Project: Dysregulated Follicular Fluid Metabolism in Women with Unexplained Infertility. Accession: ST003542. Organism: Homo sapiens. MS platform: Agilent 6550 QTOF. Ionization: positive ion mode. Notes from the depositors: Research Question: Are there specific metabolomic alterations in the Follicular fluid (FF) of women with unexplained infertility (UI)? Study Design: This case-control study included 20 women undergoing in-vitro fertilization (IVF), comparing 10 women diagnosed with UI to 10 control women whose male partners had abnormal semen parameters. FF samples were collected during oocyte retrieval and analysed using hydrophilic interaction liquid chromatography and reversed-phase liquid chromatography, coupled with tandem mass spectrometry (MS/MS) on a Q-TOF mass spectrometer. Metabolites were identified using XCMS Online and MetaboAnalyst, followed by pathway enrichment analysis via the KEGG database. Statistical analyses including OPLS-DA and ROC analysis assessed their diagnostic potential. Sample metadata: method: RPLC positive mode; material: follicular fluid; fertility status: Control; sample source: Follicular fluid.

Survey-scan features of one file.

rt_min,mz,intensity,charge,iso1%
0.21,189.067,5.9e2,-,-
0.23,102.946,5.3e2,-,-
0.24,149.130,3.0e2,-,-
0.26,136.037,6.1e2,-,-
0.26,219.114,5.3e2,-,-
0.26,206.098,4.0e2,-,-
0.28,183.911,6.5e2,-,-
0.28,207.074,6.4e2,-,-
0.28,109.026,5.1e2,-,-
0.28,125.040,4.4e2,-,-
0.28,420.653,4.0e2,-,-
0.28,534.574,2.7e2,-,-
0.33,230.096,4.5e2,-,-
0.33,194.840,4.3e2,-,-
0.33,268.100,3.6e2,-,-
0.35,120.051,1.1e3,-,-
0.35,129.068,6.6e2,-,-
0.35,157.971,5.6e2,-,-
0.35,145.098,3.5e2,-,-
0.35,174.952,3.4e2,-,-
0.37,193.046,5.5e2,-,-
0.37,175.114,5.1e2,-,-
0.37,259.045,5.0e2,-,-
0.37,166.086,3.9e2,-,-
0.37,236.066,3.8e2,-,-
0.37,300.959,3.7e2,-,-
0.37,147.979,3.4e2,-,-
0.38,157.972,7.2e2,-,-
0.38,167.067,7.1e2,-,-
0.38,213.071,5.2e2,-,-
0.38,255.156,4.5e2,-,-
0.38,301.963,4.5e2,-,-
0.38,171.983,3.8e2,-,-
0.38,145.998,3.5e2,-,-
0.38,170.990,3.0e2,-,-
0.40,164.048,4.7e2,-,-
0.40,213.013,4.3e2,-,-
0.40,262.927,4.1e2,-,-
0.40,170.020,3.9e2,-,-
0.40,286.930,3.6e2,-,-
0.40,239.145,3.4e2,-,-
0.42,180.020,7.4e2,-,-
0.42,124.082,5.8e2,-,-
0.42,259.050,5.5e2,-,-
0.42,189.063,5.0e2,-,-
0.42,227.071,4.8e2,-,-
0.42,269.001,3.1e2,-,-
0.43,174.072,6.2e2,-,-
0.43,165.124,4.2e2,-,-
0.43,103.953,3.9e2,-,-
0.43,214.012,3.5e2,-,-
0.43,236.145,2.8e2,-,-
0.45,189.018,1.2e3,-,-
0.45,239.100,1.0e3,-,-
0.45,165.052,8.3e2,-,-
0.45,426.672,4.8e2,-,-
0.45,254.083,3.5e2,-,-
0.47,134.059,7.7e2,-,-
0.47,101.058,6.1e2,-,-
0.47,241.953,4.8e2,-,-
0.47,155.082,3.6e2,-,-
0.53,211.056,5.6e2,-,-
0.53,191.102,4.9e2,-,-
0.53,223.128,4.3e2,-,-
0.53,253.212,3.7e2,-,-
0.54,240.081,7.9e2,-,-
0.54,429.367,3.6e2,-,-
0.54,129.970,3.2e2,-,-
0.54,269.059,3.0e2,-,-
0.56,129.053,8.4e2,-,-
0.56,161.054,8.4e2,-,-
0.56,267.076,5.7e2,-,-
0.56,155.067,5.6e2,-,-
0.56,195.005,5.5e2,-,-
0.56,101.032,4.4e2,-,-
0.56,231.050,4.3e2,-,-
0.56,115.957,4.1e2,-,-
0.56,225.145,3.8e2,-,-
0.56,314.773,2.5e2,-,-
0.58,207.077,7.3e2,-,-
0.58,195.097,5.8e2,-,-
0.58,216.059,4.8e2,-,-
0.58,166.083,4.5e2,-,-
0.58,284.930,4.3e2,-,-
0.58,197.114,4.1e2,-,-
0.58,343.964,3.2e2,-,-
0.58,204.885,3.0e2,-,-
0.58,418.656,2.9e2,-,-
0.59,147.052,1.6e3,-,-
0.59,165.054,9.6e2,-,-
0.59,219.113,5.5e2,-,-
0.59,201.000,4.9e2,-,-
0.59,128.961,4.2e2,-,-
0.59,154.129,3.7e2,-,-
0.59,663.444,3.2e2,-,-
0.59,482.629,2.8e2,-,-
0.61,275.007,5.1e2,-,-
0.61,229.065,4.9e2,-,-
0.61,235.129,4.6e2,-,-
0.61,249.107,3.7e2,-,-
